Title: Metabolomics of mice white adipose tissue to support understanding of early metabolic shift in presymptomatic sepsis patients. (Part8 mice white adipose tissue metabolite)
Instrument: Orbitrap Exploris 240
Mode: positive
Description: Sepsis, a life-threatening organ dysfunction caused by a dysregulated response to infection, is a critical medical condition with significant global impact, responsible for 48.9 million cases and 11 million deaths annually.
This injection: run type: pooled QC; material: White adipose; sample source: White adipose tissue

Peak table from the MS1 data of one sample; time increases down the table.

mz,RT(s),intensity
613.429,436,7.9e5
189.037,436,6.2e5
167.055,436,3.3e5
792.918,436,3.0e5
149.045,436,2.6e5
133.065,436,2.0e5
193.122,436,1.8e5
287.222,436,8.6e4
189.112,437,7.2e5
203.128,437,7.2e5
151.112,437,6.7e5
171.102,437,5.9e5
133.101,437,4.3e5
202.144,437,4.1e5
223.130,437,3.9e5
217.143,437,3.6e5
183.102,437,3.4e5
93.070,437,3.4e5
740.677,437,1.6e5
227.022,437,6.7e5
241.038,437,2.7e5
125.096,437,2.0e5
671.641,438,6.4e5
671.140,438,4.8e5
195.138,439,3.3e5
195.099,439,6.4e5
185.115,439,6.2e5
173.117,439,5.0e5
83.086,439,4.6e5
154.123,439,3.8e5
137.096,439,2.3e5
809.794,440,5.7e5
129.091,441,7.2e5
123.117,441,3.5e5
177.127,442,7.7e5
186.149,442,4.7e5
201.149,444,5.5e5
746.930,444,7.7e5
747.182,444,7.4e5
227.022,444,5.9e5
334.178,444,5.2e5
828.467,445,4.8e5
187.133,445,2.8e5
796.413,445,5.9e5
766.916,445,5.6e5
796.491,445,4.7e5
273.133,446,7.1e5
683.137,446,6.4e5
766.953,446,5.8e5
862.905,446,4.5e5
767.100,446,4.4e5
767.139,447,8.7e5
766.990,447,8.6e5
163.977,447,2.6e5
651.954,447,8.4e5
814.944,447,7.5e5
963.543,449,7.6e5
793.995,449,3.5e5
161.096,449,2.2e5
703.384,450,8.3e5
167.107,450,4.3e5
801.408,451,2.9e5
293.196,451,5.4e5
101.060,451,2.7e5
227.022,452,2.6e5
88.021,453,3.8e5
249.112,453,3.7e5
109.065,455,5.6e5
315.134,455,4.2e5
151.112,455,3.6e5
239.059,455,3.3e5
236.162,455,6.7e5
179.143,455,2.7e5
88.968,455,2.0e5
227.127,456,2.9e5
772.472,457,3.0e5
215.164,457,1.9e5
461.291,457,8.4e5
216.196,457,8.0e5
99.044,457,6.9e5
439.278,457,6.5e5
225.110,457,5.8e5
238.179,457,4.6e5
185.117,457,4.2e5
217.143,457,3.7e5
505.317,458,7.6e5
483.304,458,7.4e5
123.080,458,2.6e5
527.330,459,7.6e5
549.343,459,6.4e5
169.122,459,3.4e5
571.357,459,4.3e5
311.183,459,2.6e5
271.190,459,2.5e5
163.039,459,2.1e5
241.141,460,8.5e5
186.149,460,7.2e5
187.133,460,5.2e5
209.115,460,3.8e5
201.149,460,3.6e5
137.096,460,2.9e5
239.164,460,2.0e5
144.138,461,7.0e5
337.116,461,6.8e5
315.134,461,5.9e5
354.285,461,2.3e5
261.110,461,3.5e5
239.128,461,3.1e5
682.290,461,2.9e5
177.127,461,2.5e5
211.133,461,2.1e5
353.266,461,2.0e5
74.060,461,1.7e5
84.960,462,1.6e5
123.117,463,2.2e5
273.110,463,6.3e5
200.164,463,4.3e5
281.173,463,4.0e5
161.096,463,2.9e5
249.185,463,2.7e5
300.061,464,6.8e5
297.046,464,6.2e5
529.385,464,5.7e5
192.138,464,4.9e5
267.195,464,4.2e5
287.149,465,6.5e5
199.180,465,4.1e5
95.086,465,6.6e5
97.101,465,4.1e5
151.148,465,4.1e5
246.222,465,3.6e5
227.212,466,7.2e5
304.894,466,4.5e5
203.086,466,4.4e5
115.075,466,3.1e5
382.837,466,3.0e5
130.159,466,2.3e5
241.177,467,7.6e5
255.158,467,4.6e5
617.356,467,4.0e5
221.154,467,2.0e5
195.138,468,4.8e5
217.143,468,3.0e5
203.128,468,2.0e5
346.222,469,7.7e5
175.112,469,5.6e5
191.164,469,5.3e5
259.130,469,5.1e5
269.174,469,2.4e5
207.032,469,8.7e5
239.059,469,5.2e5
265.053,470,7.0e5
279.030,470,5.6e5
215.164,470,4.6e5
241.038,470,4.3e5
183.138,470,2.9e5
217.122,470,2.8e5
229.143,470,1.5e5
170.154,471,8.6e5
237.157,471,8.3e5
241.141,471,4.3e5
240.196,471,4.1e5
308.170,471,6.2e5
81.070,471,5.0e5
237.147,471,4.4e5
236.907,471,3.2e5
100.076,471,3.2e5
442.337,471,2.6e5
317.243,472,7.9e5
247.132,472,2.5e5
185.154,472,2.2e5
153.127,472,2.1e5
99.044,472,2.1e5
90.977,473,4.0e5
281.174,473,2.2e5
267.925,473,1.5e5
226.141,473,1.4e5
348.990,473,6.9e5
350.987,473,6.6e5
254.994,473,5.3e5
98.984,473,5.3e5
176.989,473,5.1e5
268.238,473,2.1e5
336.931,473,1.9e5
173.078,473,1.7e5
392.228,474,4.9e5
244.206,474,4.5e5
116.107,474,2.2e5
207.174,474,1.7e5
100.112,474,1.2e5
460.780,475,1.4e5
197.154,475,4.0e5
308.185,475,3.9e5
251.185,475,1.3e5
202.180,476,7.5e5
266.139,476,6.4e5
210.185,476,2.3e5
242.211,477,5.1e5
163.148,477,1.3e5
165.091,477,1.2e5
